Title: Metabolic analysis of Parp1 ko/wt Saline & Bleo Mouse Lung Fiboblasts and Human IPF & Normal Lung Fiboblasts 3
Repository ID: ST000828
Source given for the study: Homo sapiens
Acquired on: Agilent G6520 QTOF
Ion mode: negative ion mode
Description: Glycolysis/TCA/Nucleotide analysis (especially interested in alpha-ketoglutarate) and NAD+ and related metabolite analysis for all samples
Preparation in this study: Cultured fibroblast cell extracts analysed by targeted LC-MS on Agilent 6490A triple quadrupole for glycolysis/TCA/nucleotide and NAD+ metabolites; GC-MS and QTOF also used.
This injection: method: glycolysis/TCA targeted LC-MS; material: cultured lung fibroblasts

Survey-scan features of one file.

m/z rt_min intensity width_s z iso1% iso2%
1005.969 15.66 1.1e3 113 - - -
861.729 15.68 8.7e2 10 3 109 -
193.054 15.70 8.6e2 19 - - -
208.071 15.71 7.5e2 12 - - -
420.065 15.76 3.2e3 24 1 33 -
119.135 15.80 1.0e3 16 - - -
263.049 15.80 8.1e2 20 - - -
286.910 15.81 1.4e3 32 - - -
171.041 15.81 1.1e3 7 - - -
136.934 15.81 9.8e2 14 - - -
623.346 15.81 8.3e2 12 - - -
258.035 15.81 8.3e2 14 - - -
239.034 15.83 1.6e3 12 - - -
218.031 15.83 7.7e2 11 - - -
454.087 15.83 7.4e2 35 - - -
124.006 15.85 8.8e2 26 - - -
595.318 15.85 8.4e2 14 - - -
325.019 15.85 7.4e2 19 - - -
232.923 15.86 2.4e3 26 - - -
210.928 15.86 1.2e3 28 - - -
621.333 15.86 8.6e2 12 - - -
643.319 15.86 7.0e2 11 - - -
438.077 15.88 2.3e3 33 1 32 -
646.451 15.90 1.6e3 23 - - -
959.991 15.90 1.5e3 34 - - -
723.493 15.90 9.9e2 32 - - -
455.084 15.91 2.2e3 37 - - -
671.463 15.91 1.7e3 26 - - -
248.041 15.91 9.2e2 12 - - -
249.037 15.93 2.4e3 28 - - -
208.934 15.93 2.2e3 30 1 14 -
619.431 15.93 1.1e3 19 - - -
194.903 15.93 7.5e2 10 - - -
673.479 15.95 2.5e3 25 1 46 18
695.462 15.95 1.2e3 26 - - -
560.140 15.96 1.3e3 12 - - -
285.098 15.96 9.7e2 9 - - -
168.038 15.98 1.4e3 8 - - -
857.974 15.98 1.3e3 106 - - -
288.907 15.98 7.5e2 25 - - -
